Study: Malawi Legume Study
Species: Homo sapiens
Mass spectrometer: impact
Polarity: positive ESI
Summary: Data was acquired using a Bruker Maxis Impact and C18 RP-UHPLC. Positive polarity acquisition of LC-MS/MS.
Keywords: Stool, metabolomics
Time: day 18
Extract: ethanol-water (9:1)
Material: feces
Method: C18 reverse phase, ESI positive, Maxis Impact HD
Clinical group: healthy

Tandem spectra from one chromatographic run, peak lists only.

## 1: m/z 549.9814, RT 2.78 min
113.0637 (13)
120.0859 (39)
136.0812 (44)
140.0851 (13)
191.1294 (17)
193.0140 (14)
215.1421 (100)
216.1545 (24)
217.1202 (13)
222.0507 (13)
224.0717 (14)
279.1362 (20)
296.0632 (15)
299.0908 (13)
312.1315 (17)
350.9576 (14)
367.1986 (14)
378.2056 (16)
381.2176 (14)
389.1723 (14)
393.8542 (17)
403.8777 (16)
404.6875 (17)
441.1424 (16)
463.6898 (14)
474.0887 (14)
481.0519 (19)
489.9388 (13)
516.2569 (16)
531.0797 (22)
537.2932 (18)
543.9797 (14)
544.3066 (17)
547.2695 (22)
548.1962 (14)
549.9802 (97)

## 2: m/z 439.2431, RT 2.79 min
120.0831 (8)
145.0290 (7)
146.0284 (7)
146.0972 (6)
147.0478 (100)
148.0529 (35)
150.9987 (7)
201.0570 (6)
204.1048 (80)
205.0984 (7)
214.1259 (7)
217.1184 (6)
221.1261 (6)
252.1333 (9)
274.1919 (11)
275.1714 (12)
276.1841 (10)
281.1297 (6)
287.2295 (9)
292.1684 (10)
292.2016 (39)
293.2044 (20)
294.2021 (7)
310.9922 (6)
318.1863 (11)
323.0971 (8)
362.7355 (8)
370.1645 (7)
373.2800 (10)
385.6762 (9)
409.2296 (8)
418.8376 (7)
431.7008 (7)
434.2536 (8)
437.3060 (7)
439.2419 (38)

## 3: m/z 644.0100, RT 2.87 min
86.1019 (9)
162.9414 (6)
192.1137 (10)
197.1298 (7)
208.1457 (7)
242.9882 (6)
269.8912 (11)
314.0997 (6)
315.1754 (6)
325.1656 (7)
330.9201 (8)
335.1985 (7)
355.1474 (6)
362.1169 (6)
381.8807 (7)
397.1514 (7)
412.2143 (7)
412.4819 (7)
414.9747 (6)
445.2289 (9)
458.0128 (10)
469.4617 (6)
486.4731 (7)
517.9931 (6)
530.5004 (6)
531.2806 (6)
551.9583 (6)
572.2503 (6)
578.0189 (9)
584.4518 (7)
593.5917 (6)
602.0238 (10)
605.4570 (6)
605.9851 (9)
640.9881 (13)
644.0127 (100)

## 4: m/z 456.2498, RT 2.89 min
86.1035 (6)
110.1056 (6)
115.0939 (4)
123.1102 (6)
154.1252 (5)
160.9262 (3)
166.0500 (5)
167.0368 (3)
174.0665 (3)
180.0931 (3)
186.0945 (3)
187.1153 (4)
200.0675 (4)
203.1546 (40)
204.1559 (8)
231.1408 (4)
249.1957 (27)
252.8925 (4)
260.0973 (4)
281.0805 (5)
309.0795 (4)
326.1574 (4)
328.1324 (4)
331.1596 (9)
332.1052 (9)
333.1364 (4)
369.0309 (4)
396.6620 (5)
398.1575 (4)
410.2043 (14)
411.1336 (4)
411.2061 (4)
422.1258 (4)
453.1928 (4)
454.2220 (5)
456.2496 (100)

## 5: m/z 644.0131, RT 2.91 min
81.0790 (6)
86.0886 (6)
87.0438 (7)
173.1042 (8)
176.1245 (6)
186.0160 (9)
245.9197 (7)
313.8969 (6)
316.3781 (6)
345.1833 (6)
357.2516 (12)
358.0409 (10)
365.8757 (8)
403.1989 (6)
420.7707 (7)
427.2588 (6)
447.1324 (7)
492.4105 (7)
500.1394 (10)
512.1357 (11)
512.8620 (8)
514.3265 (6)
517.2358 (10)
518.0836 (7)
553.9644 (7)
554.1932 (9)
561.1750 (6)
565.4080 (8)
574.9279 (9)
582.2172 (8)
602.0164 (13)
635.5978 (7)
641.0046 (14)
641.0524 (7)
642.3190 (9)
644.0080 (100)

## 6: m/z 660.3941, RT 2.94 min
203.1005 (10)
226.0654 (10)
245.1297 (11)
251.1500 (8)
262.1421 (14)
264.1260 (8)
265.0695 (9)
296.3435 (9)
326.2010 (8)
328.0651 (9)
329.1855 (11)
370.0368 (9)
405.0905 (9)
408.7768 (8)
412.1244 (8)
412.2212 (12)
465.0496 (12)
501.2726 (8)
501.3044 (15)
521.0423 (8)
524.1294 (10)
529.3060 (8)
536.7859 (9)
540.7904 (9)
541.0865 (10)
550.9367 (9)
571.3964 (10)
576.5478 (9)
593.0012 (10)
602.4775 (8)
607.9662 (8)
620.4661 (10)
641.0010 (16)
657.2985 (12)
657.3643 (12)
660.3945 (100)

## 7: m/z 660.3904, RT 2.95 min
112.0972 (10)
169.1411 (8)
186.1005 (8)
203.1106 (13)
214.1232 (16)
242.1145 (12)
291.0795 (9)
299.1983 (13)
308.2013 (8)
311.9756 (8)
316.1863 (8)
327.2063 (8)
332.0994 (9)
345.1356 (18)
350.0474 (8)
357.2265 (9)
368.9007 (8)
373.9659 (10)
384.2297 (9)
423.7440 (10)
454.4319 (10)
510.1122 (8)
529.2946 (23)
546.3843 (9)
552.3958 (9)
563.2040 (9)
585.5579 (8)
602.0213 (9)
604.6163 (10)
622.0136 (16)
640.3517 (12)
641.0060 (12)
641.4855 (8)
648.3293 (8)
657.3611 (8)
660.3923 (100)

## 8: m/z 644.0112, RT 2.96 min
173.1150 (7)
201.1367 (5)
203.1032 (5)
214.0742 (7)
228.9257 (5)
240.1143 (8)
261.9584 (6)
264.1399 (7)
289.1484 (5)
311.1960 (5)
314.1782 (5)
328.0011 (5)
355.1303 (5)
358.1194 (5)
411.0554 (6)
450.1098 (7)
465.0953 (6)
466.5586 (6)
479.1968 (6)
490.4641 (8)
497.9030 (6)
508.2778 (6)
513.2932 (5)
555.0353 (5)
582.0172 (6)
585.8978 (7)
592.6093 (5)
602.0217 (16)
603.0294 (9)
616.9432 (5)
622.0183 (6)
631.3699 (5)
637.0335 (6)
638.6552 (7)
641.0000 (16)
644.0151 (100)

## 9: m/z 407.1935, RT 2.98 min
84.0850 (7)
85.0912 (7)
95.0523 (7)
133.0795 (7)
133.1028 (6)
138.1305 (8)
150.1069 (10)
159.0814 (7)
173.1326 (6)
203.1158 (6)
205.0544 (7)
215.1221 (8)
222.0994 (6)
254.0303 (8)
261.0232 (6)
264.0840 (6)
275.1420 (9)
304.0937 (9)
310.8987 (6)
319.1551 (7)
321.2085 (8)
340.2046 (6)
342.1068 (6)
344.1611 (6)
344.6643 (8)
344.7079 (7)
348.9208 (6)
358.0976 (8)
377.9424 (7)
378.0856 (8)
378.9547 (6)
379.7686 (7)
382.4357 (7)
388.2421 (7)
392.4211 (7)
407.1989 (100)

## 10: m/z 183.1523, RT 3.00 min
85.0711 (4)
97.9740 (5)
113.9691 (10)
117.9917 (5)
123.0803 (3)
131.9758 (4)
140.0271 (5)
140.9583 (5)
141.9585 (9)
144.1487 (3)
151.0029 (3)
152.0224 (3)
153.0263 (5)
156.1013 (4)
156.1412 (100)
157.0029 (5)
157.1479 (3)
158.9939 (3)
159.9723 (18)
160.9721 (5)
164.9721 (4)
166.0385 (4)
176.9828 (4)
179.9974 (3)
183.1511 (72)

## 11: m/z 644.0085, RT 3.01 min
86.1012 (4)
92.0741 (5)
189.0862 (5)
194.0142 (5)
216.1480 (5)
230.1434 (5)
242.1496 (5)
286.1627 (5)
292.9379 (5)
297.0809 (5)
327.1412 (5)
358.2139 (5)
363.2666 (5)
386.3357 (7)
410.9554 (5)
421.1359 (4)
443.9366 (6)
446.1043 (6)
447.0901 (5)
464.3943 (6)
478.1650 (5)
484.2913 (8)
492.1426 (4)
545.1716 (5)
546.6103 (7)
548.0936 (5)
560.6310 (5)
590.7700 (5)
595.6375 (5)
601.6746 (5)
602.0287 (11)
604.0189 (5)
639.3130 (5)
641.0099 (13)
641.3549 (5)
644.0131 (100)

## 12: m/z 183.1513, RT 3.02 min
75.0392 (2)
77.0104 (2)
83.0907 (2)
95.0212 (2)
97.9722 (4)
97.9973 (2)
113.9675 (2)
116.0080 (4)
131.9797 (3)
156.1418 (100)
157.1450 (5)
159.9736 (10)
177.9272 (2)
177.9778 (5)
183.1504 (32)

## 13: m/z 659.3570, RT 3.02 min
120.0855 (5)
127.0931 (6)
129.1097 (10)
131.0830 (11)
147.0800 (6)
157.0638 (12)
157.1008 (7)
159.0775 (11)
171.1169 (5)
175.0718 (17)
210.1630 (5)
226.1574 (16)
228.1039 (14)
229.1590 (46)
246.1071 (9)
261.1663 (5)
268.1297 (9)
286.0986 (6)
286.1464 (7)
313.1936 (6)
315.1230 (6)
333.1476 (11)
376.2270 (9)
403.2303 (8)
414.7401 (5)
473.2938 (6)
531.4166 (5)
547.2814 (5)
559.3218 (6)
562.0216 (6)
618.7631 (5)
629.5940 (6)
640.9987 (6)
650.2977 (6)
650.8679 (5)
659.3589 (100)

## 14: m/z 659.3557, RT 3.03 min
120.0797 (7)
129.1088 (10)
147.0824 (6)
157.0638 (11)
159.0792 (3)
160.0833 (5)
160.1396 (4)
171.1211 (8)
175.0722 (11)
181.1058 (5)
185.0933 (9)
199.1081 (7)
226.0837 (7)
226.1559 (11)
228.1010 (19)
229.1565 (41)
230.1598 (5)
268.1240 (7)
273.1207 (4)
278.1498 (4)
286.1439 (5)
295.1732 (5)
313.1895 (5)
314.1887 (4)
315.1364 (4)
333.1403 (16)
376.2203 (6)
414.2399 (4)
494.2884 (5)
539.6255 (3)
582.3602 (5)
610.3519 (3)
622.0295 (6)
641.0031 (4)
650.3422 (8)
659.3579 (100)

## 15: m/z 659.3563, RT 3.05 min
129.0690 (7)
129.1043 (5)
145.0775 (4)
147.0450 (5)
147.0810 (6)
157.0656 (18)
157.0979 (5)
159.0812 (6)
161.0854 (5)
167.0804 (9)
171.0259 (5)
175.0735 (20)
181.1002 (19)
199.1108 (8)
226.1590 (29)
227.1628 (5)
228.1000 (20)
229.1576 (67)
230.1564 (6)
246.1086 (10)
313.1910 (4)
333.1477 (13)
376.2352 (7)
382.9045 (7)
386.9926 (5)
403.2409 (10)
408.4711 (5)
483.3490 (5)
493.2982 (7)
511.2849 (13)
513.2990 (5)
572.3414 (5)
592.3348 (7)
618.2806 (5)
641.0071 (5)
659.3575 (100)

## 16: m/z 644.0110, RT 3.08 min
118.0935 (5)
123.1275 (7)
173.1389 (6)
184.0105 (5)
186.0848 (5)
231.0315 (5)
232.9460 (5)
246.0677 (4)
249.1749 (6)
304.1247 (10)
329.9585 (5)
344.2541 (5)
347.1058 (6)
376.0158 (9)
416.1772 (7)
429.1759 (5)
449.1572 (5)
450.1995 (5)
460.0729 (5)
517.1913 (5)
518.0029 (6)
536.2847 (5)
539.7896 (5)
543.9440 (5)
555.7798 (7)
566.5544 (5)
572.3015 (6)
583.1534 (6)
602.0219 (11)
622.9788 (5)
641.3190 (5)
641.3594 (7)
641.5100 (7)
642.0288 (6)
642.3852 (5)
644.0069 (100)

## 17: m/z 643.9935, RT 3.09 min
161.0515 (34)
185.0664 (40)
196.1011 (34)
204.0906 (32)
235.9371 (42)
243.1177 (32)
264.9948 (34)
276.0590 (39)
306.1461 (43)
329.9379 (34)
362.8675 (48)
381.1168 (36)
427.1807 (36)
437.1230 (30)
442.0283 (39)
447.2350 (32)
480.6636 (30)
510.2694 (39)
526.0243 (34)
530.2604 (51)
532.2333 (42)
541.5387 (36)
566.2503 (35)
568.1738 (49)
572.6254 (42)
584.5234 (32)
587.9032 (30)
595.0638 (30)
601.9551 (30)
602.0154 (77)
618.1238 (32)
621.1821 (40)
622.0332 (68)
640.9991 (100)
641.3273 (40)
641.3644 (43)

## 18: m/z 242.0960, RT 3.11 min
99.9866 (7)
107.0563 (11)
113.0895 (5)
133.0771 (7)
134.1015 (6)
135.0472 (6)
137.0619 (22)
150.0888 (7)
160.9990 (8)
161.1016 (7)
169.1796 (8)
174.0486 (17)
179.0045 (16)
180.0014 (5)
182.0663 (7)
192.9701 (7)
197.0140 (20)
198.0206 (5)
202.0804 (6)
207.0708 (6)
208.0673 (7)
209.1319 (5)
211.0789 (16)
214.0741 (11)
215.0299 (17)
220.0830 (8)
222.2323 (9)
223.0984 (12)
229.0867 (13)
230.1921 (6)
236.0895 (6)
239.7834 (6)
242.0950 (100)

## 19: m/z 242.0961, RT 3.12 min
137.0633 (15)
144.0893 (5)
161.0010 (9)
162.9999 (6)
163.1176 (6)
170.9975 (7)
172.9899 (6)
180.0570 (9)
183.0730 (14)
184.1240 (6)
189.0748 (10)
191.1286 (7)
193.1241 (8)
197.0144 (10)
199.0286 (7)
201.0063 (8)
203.9347 (7)
213.0540 (7)
221.0168 (7)
234.0504 (11)
242.0965 (100)

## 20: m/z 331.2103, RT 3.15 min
79.0581 (6)
110.0756 (11)
118.0929 (10)
126.0576 (8)
136.0792 (7)
138.1274 (6)
145.0874 (18)
149.0649 (15)
161.1360 (7)
168.1038 (6)
171.0808 (7)
175.1501 (6)
183.1419 (9)
195.1192 (5)
204.1239 (5)
206.1177 (8)
208.0420 (8)
224.0933 (7)
232.0044 (9)
244.0923 (7)
245.1147 (7)
249.1063 (7)
252.1004 (6)
259.7278 (9)
262.1492 (8)
262.9213 (10)
273.1696 (9)
283.2412 (7)
295.1773 (9)
300.1335 (6)
302.9822 (6)
306.1536 (7)
320.1478 (10)
329.1021 (9)
329.1960 (26)
331.2084 (100)

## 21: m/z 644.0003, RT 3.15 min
102.0578 (24)
110.9827 (31)
155.0953 (32)
157.1036 (29)
204.0649 (22)
211.0867 (33)
251.1339 (25)
254.1500 (23)
255.1246 (23)
261.2137 (28)
266.0309 (25)
313.1847 (29)
328.9111 (35)
393.0205 (25)
404.0183 (31)
405.0136 (23)
407.1446 (27)
445.6725 (32)
454.0566 (29)
459.1478 (25)
495.5414 (29)
496.8688 (31)
519.1696 (33)
545.7020 (25)
545.9967 (24)
552.0972 (24)
572.2785 (31)
574.5042 (26)
622.4218 (24)
623.3754 (32)
624.2814 (24)
640.9771 (55)
641.0131 (100)
641.4919 (35)
642.1721 (25)
642.2648 (26)

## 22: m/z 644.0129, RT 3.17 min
181.0534 (9)
187.1480 (8)
196.7966 (9)
274.9945 (10)
312.1049 (8)
325.8382 (8)
330.9413 (9)
331.9511 (11)
367.0771 (8)
401.2242 (9)
418.9968 (11)
424.8593 (8)
439.1404 (11)
439.4821 (8)
452.8826 (10)
471.7099 (8)
472.9803 (12)
475.2187 (8)
493.1958 (12)
497.0165 (8)
524.0380 (10)
529.2764 (8)
546.3200 (8)
551.8513 (8)
554.6185 (10)
573.8795 (9)
592.0861 (9)
602.0123 (12)
619.1324 (10)
632.1043 (10)
634.8500 (8)
641.3538 (14)
641.3860 (17)
641.5010 (13)
641.8042 (8)
644.0120 (100)

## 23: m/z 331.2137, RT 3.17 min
122.0639 (77)
124.0931 (100)
133.0969 (79)
134.1016 (47)
137.0995 (53)
144.9847 (40)
145.0213 (53)
153.1437 (51)
154.8950 (49)
163.1126 (79)
176.9709 (42)
187.1200 (40)
211.0328 (37)
219.0767 (53)
223.0087 (42)
225.0490 (47)
236.9327 (47)
239.1289 (51)
247.0449 (53)
254.9337 (53)
259.0454 (42)
270.1454 (81)
288.9308 (47)
293.2161 (67)
294.0112 (53)
297.2109 (58)
298.0531 (53)
299.1710 (53)
314.2091 (47)
317.8116 (53)
324.7413 (49)
325.1829 (49)
329.1834 (98)

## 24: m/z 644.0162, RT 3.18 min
121.1059 (5)
136.0768 (7)
147.0440 (5)
149.1033 (8)
157.1021 (5)
165.1008 (9)
186.1300 (6)
253.1867 (6)
256.9784 (7)
279.0393 (5)
284.1892 (5)
292.9467 (6)
336.2564 (5)
339.0924 (7)
352.1735 (5)
397.4539 (6)
400.1762 (5)
401.1791 (7)
403.0734 (5)
477.5554 (6)
479.4474 (7)
486.4852 (5)
516.2049 (6)
527.3278 (5)
551.7029 (6)
566.1721 (7)
567.8510 (9)
585.6832 (5)
594.9362 (6)
602.0209 (12)
605.4733 (5)
614.2283 (6)
640.9643 (7)
641.0010 (6)
642.4926 (6)
644.0133 (100)

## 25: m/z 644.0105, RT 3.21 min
200.0089 (13)
203.0639 (9)
209.0806 (8)
215.9294 (14)
217.1978 (9)
247.9306 (8)
272.1723 (8)
300.8694 (13)
303.1701 (14)
307.9613 (16)
337.2082 (9)
345.1613 (8)
399.9332 (9)
401.1120 (9)
404.0320 (8)
421.0234 (7)
433.0323 (8)
454.5097 (8)
465.1230 (10)
467.0827 (9)
476.0977 (10)
499.2277 (14)
499.9830 (8)
513.7000 (8)
526.9603 (9)
555.7672 (7)
592.3203 (9)
595.2082 (7)
602.0193 (31)
611.2918 (8)
619.8011 (9)
619.8564 (9)
622.0464 (10)
625.8546 (8)
641.0029 (11)
644.0040 (100)

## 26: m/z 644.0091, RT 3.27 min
86.1017 (7)
161.0060 (6)
179.0865 (8)
230.1242 (7)
256.1100 (6)
302.1725 (7)
323.0881 (10)
341.8860 (7)
355.9310 (6)
358.1843 (8)
370.9950 (6)
388.0079 (6)
444.2238 (7)
468.4456 (8)
479.1350 (6)
479.2079 (6)
484.2788 (6)
507.9465 (7)
510.2270 (6)
519.6269 (6)
530.2107 (6)
531.2665 (7)
537.8005 (6)
538.7041 (6)
573.3456 (6)
575.1672 (6)
590.1486 (7)
602.0154 (8)
611.4583 (9)
625.2429 (8)
641.0067 (25)
641.2512 (8)
642.1018 (6)
642.1879 (7)
642.2809 (8)
644.0096 (100)

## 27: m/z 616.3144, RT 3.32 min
167.9415 (29)
204.9759 (25)
212.9163 (42)
228.9119 (27)
232.9234 (31)
243.9440 (29)
245.9385 (100)
246.9239 (34)
247.1116 (18)
247.9336 (71)
248.9201 (25)
254.9304 (51)
267.9359 (38)
268.9954 (20)
274.9405 (20)
285.9519 (22)
287.9496 (19)
288.9326 (19)
289.9475 (53)
290.9263 (20)
291.9380 (28)
292.9274 (52)
309.9546 (35)
311.9513 (22)
329.9633 (33)
331.9515 (46)
333.9503 (27)
351.9603 (24)
352.9402 (26)
371.9744 (20)
391.9744 (19)
393.9743 (52)
413.9833 (31)
475.9911 (38)
478.0067 (29)
540.0051 (96)

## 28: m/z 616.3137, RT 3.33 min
120.0856 (15)
204.9772 (22)
224.9806 (20)
227.9329 (33)
229.1536 (17)
229.9162 (16)
232.9244 (16)
243.9415 (25)
244.9238 (16)
245.9383 (100)
246.9255 (19)
247.9328 (56)
248.9180 (21)
254.9273 (26)
265.9431 (17)
267.9419 (19)
269.9378 (43)
270.0014 (17)
274.9315 (24)
285.9560 (20)
287.9501 (32)
288.9278 (28)
289.9454 (44)
290.9286 (22)
309.9515 (24)
329.9637 (17)
331.9537 (39)
333.9467 (21)
351.9607 (19)
371.9697 (25)
393.9676 (35)
455.9861 (42)
475.9894 (33)
477.9887 (21)
540.0081 (81)
558.0170 (54)

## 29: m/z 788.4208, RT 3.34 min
157.0961 (9)
168.0437 (13)
227.1010 (11)
229.1525 (12)
237.0099 (12)
280.8472 (10)
313.0956 (9)
313.1845 (9)
314.1346 (25)
315.1432 (10)
336.0182 (14)
341.2442 (12)
376.2209 (19)
385.2010 (10)
391.1252 (10)
413.2060 (32)
413.7853 (13)
417.1688 (11)
482.5779 (10)
514.2895 (10)
542.0871 (11)
546.0948 (9)
548.5071 (10)
560.2772 (15)
561.2807 (12)
588.1163 (11)
605.7524 (10)
608.9877 (11)
622.0266 (14)
629.0170 (10)
631.1417 (10)
670.4636 (11)
687.4350 (10)
786.7791 (11)
786.9180 (10)
788.4248 (100)

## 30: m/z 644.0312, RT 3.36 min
124.0798 (53)
125.8425 (49)
132.1056 (57)
141.0280 (57)
159.0917 (51)
171.1187 (58)
188.1272 (49)
268.1836 (53)
287.1657 (70)
330.9401 (68)
350.0276 (53)
411.2397 (62)
437.2732 (66)
440.0576 (62)
449.1078 (53)
489.0810 (81)
496.2511 (62)
517.9961 (49)
524.1729 (68)
524.2010 (68)
532.9778 (55)
539.9882 (72)
545.7147 (60)
566.2670 (81)
588.6870 (53)
594.4467 (57)
599.9659 (100)
610.4104 (51)
616.2724 (58)
620.0998 (51)
624.2643 (53)
640.5524 (70)
640.9944 (96)
641.5126 (83)
641.8268 (53)
642.3881 (72)

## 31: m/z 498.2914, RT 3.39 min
101.0742 (43)
115.0904 (8)
118.0900 (9)
160.1406 (14)
172.1111 (10)
183.1166 (19)
197.1349 (8)
201.1205 (8)
211.1120 (14)
226.9589 (10)
228.0416 (8)
228.1234 (9)
250.1103 (13)
260.1480 (9)
269.1865 (8)
270.1810 (13)
271.1688 (38)
272.1732 (21)
274.1434 (9)
288.1933 (13)
339.1669 (100)
345.1689 (9)
368.2087 (8)
375.1718 (10)
377.0148 (7)
409.1507 (8)
416.0547 (14)
420.0542 (7)
447.4691 (9)
452.2531 (8)
469.4915 (8)
475.1972 (8)
476.5408 (11)
481.2821 (9)
495.2917 (8)
498.2953 (20)

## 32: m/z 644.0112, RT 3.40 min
138.0679 (5)
164.9606 (4)
177.0582 (5)
217.9919 (4)
269.9144 (4)
274.9344 (5)
285.1818 (5)
292.0265 (4)
309.9512 (4)
323.9668 (4)
381.1865 (4)
405.8544 (5)
415.0709 (4)
416.6948 (5)
442.6718 (4)
446.7816 (4)
459.1868 (4)
482.7160 (5)
485.8783 (4)
499.0583 (4)
527.3172 (4)
527.3474 (5)
547.5322 (4)
562.0187 (8)
566.6556 (5)
570.3042 (5)
573.2370 (4)
574.3770 (4)
595.2501 (5)
601.1143 (6)
602.0242 (10)
635.7779 (5)
641.0003 (19)
642.0703 (4)
642.3515 (4)
644.0125 (100)

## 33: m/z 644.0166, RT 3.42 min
132.1094 (5)
173.1405 (9)
194.0809 (5)
226.1484 (7)
231.0834 (6)
259.9891 (6)
267.1320 (6)
279.1307 (6)
283.9610 (6)
316.9532 (6)
325.1360 (6)
355.1517 (7)
361.1760 (5)
373.9627 (10)
408.0022 (7)
419.1812 (5)
453.9893 (6)
455.7653 (6)
471.9697 (7)
479.2365 (6)
479.5042 (6)
489.1375 (10)
490.0868 (7)
497.5403 (8)
528.1038 (7)
545.0391 (5)
546.7396 (6)
550.2441 (8)
568.2104 (7)
595.7601 (5)
602.0187 (6)
614.8409 (7)
641.0064 (8)
641.3557 (11)
642.0143 (6)
644.0154 (100)

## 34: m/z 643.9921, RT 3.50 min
101.0780 (41)
168.0111 (45)
181.0843 (38)
186.0849 (39)
193.1217 (53)
214.0538 (39)
255.0539 (62)
261.1187 (58)
271.0545 (51)
283.1131 (38)
286.9133 (41)
292.1196 (41)
307.9404 (41)
364.1609 (42)
407.1724 (42)
413.7361 (58)
414.1784 (39)
415.2006 (39)
415.2386 (48)
420.2246 (48)
427.1950 (42)
436.4949 (41)
461.2370 (41)
483.2520 (53)
493.2644 (53)
522.1796 (51)
527.6398 (44)
556.9838 (51)
575.0516 (42)
602.0244 (86)
602.4349 (48)
622.0157 (51)
627.1226 (39)
641.0020 (100)
641.3652 (53)
641.5026 (42)

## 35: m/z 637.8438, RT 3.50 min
101.0780 (15)
120.0842 (11)
140.1114 (8)
185.1694 (13)
187.1709 (8)
213.1606 (13)
229.1558 (100)
230.1692 (7)
250.0379 (7)
270.0544 (8)
313.1410 (7)
323.1710 (7)
327.1803 (7)
332.1681 (7)
338.1265 (7)
341.2099 (17)
352.1653 (8)
355.1634 (14)
373.1932 (9)
408.6895 (7)
414.2805 (7)
421.9126 (8)
423.0018 (7)
503.2442 (8)
523.7646 (9)
534.2702 (8)
545.3055 (27)
547.2259 (7)
565.2030 (7)
580.6462 (7)
583.3049 (20)
584.3119 (11)
588.3140 (7)
594.7275 (9)
616.7233 (8)
622.0328 (7)

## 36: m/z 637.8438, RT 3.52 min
158.0954 (5)
177.1053 (5)
186.0854 (8)
198.1104 (4)
210.9021 (4)
213.1593 (6)
226.1191 (5)
227.9719 (5)
229.1552 (100)
230.1598 (19)
241.0855 (5)
245.0874 (4)
305.1576 (5)
315.1469 (7)
333.1543 (6)
338.1463 (5)
340.1891 (4)
355.1659 (8)
358.1970 (7)
365.1194 (5)
398.2385 (4)
502.2377 (4)
503.2375 (4)
513.0020 (4)
545.3049 (12)
546.3265 (6)
562.1381 (4)
572.2889 (4)
580.9200 (4)
583.3061 (23)
584.3112 (7)
588.3484 (5)
602.0245 (4)
635.3234 (5)
636.3295 (5)
637.8430 (4)

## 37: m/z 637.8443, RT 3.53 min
132.1107 (6)
133.0882 (12)
139.1293 (6)
166.0901 (6)
177.1081 (9)
185.1678 (9)
186.0914 (7)
188.0951 (5)
228.1338 (5)
229.1585 (100)
230.1612 (17)
288.1342 (18)
290.9263 (6)
333.1531 (8)
342.2318 (6)
346.1326 (6)
355.1685 (6)
358.2036 (14)
415.1243 (6)
474.2551 (7)
483.4091 (6)
502.2246 (6)
516.2727 (8)
517.3237 (6)
518.3183 (7)
520.8415 (6)
523.7881 (6)
545.3011 (13)
583.3109 (11)
584.3187 (19)
586.2781 (7)
588.7127 (7)
602.0202 (8)
607.5654 (7)
635.3949 (6)
637.8415 (10)

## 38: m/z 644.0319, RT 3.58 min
86.0988 (72)
146.0633 (67)
193.0830 (77)
197.1398 (69)
229.9514 (85)
236.1315 (90)
239.1747 (64)
242.1537 (69)
247.1586 (72)
254.9358 (62)
263.0878 (90)
305.1810 (79)
335.1569 (69)
336.0901 (67)
343.2011 (72)
354.3506 (72)
355.2164 (74)
364.9495 (72)
439.1824 (79)
461.8392 (74)
465.6721 (74)
483.0868 (74)
483.3115 (64)
487.2605 (64)
510.9146 (77)
512.7342 (77)
540.4354 (67)
559.1841 (67)
572.1750 (67)
576.1254 (69)
591.6471 (79)
600.3143 (67)
619.9666 (67)
634.4802 (92)
641.2153 (100)
641.3418 (64)

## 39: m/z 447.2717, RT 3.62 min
86.1010 (3)
119.0875 (3)
131.0547 (2)
133.1068 (2)
168.0253 (2)
171.1167 (3)
173.1003 (2)
215.0625 (2)
235.1513 (2)
241.0892 (2)
279.1798 (2)
286.1257 (2)
288.0580 (2)
296.9016 (3)
297.1310 (3)
355.2552 (4)
358.7305 (2)
371.2566 (3)
391.1988 (3)
396.1297 (2)
405.1168 (2)
410.1296 (5)
412.2857 (3)
424.1168 (3)
427.2094 (2)
427.2557 (2)
428.1376 (10)
429.1373 (4)
430.1343 (3)
432.2388 (2)
438.7322 (2)
439.0741 (3)
444.2158 (3)
445.1600 (7)
445.3699 (2)
447.2713 (100)

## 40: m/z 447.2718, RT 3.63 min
118.8768 (6)
121.1028 (5)
137.0112 (5)
147.1248 (5)
178.1323 (4)
195.9163 (5)
204.1206 (5)
243.1442 (5)
245.0866 (4)
254.2066 (5)
258.0480 (6)
266.1614 (4)
268.1355 (5)
278.0350 (5)
309.0765 (5)
328.3726 (5)
339.0886 (10)
345.0934 (4)
352.1187 (4)
382.2629 (5)
383.6806 (5)
384.7115 (4)
387.3336 (4)
394.0308 (5)
399.9647 (5)
402.6884 (6)
413.4938 (4)
426.0074 (5)
428.1358 (52)
429.1323 (6)
430.3021 (5)
434.1628 (7)
436.7686 (6)
445.1623 (11)
445.2501 (8)
447.2728 (100)
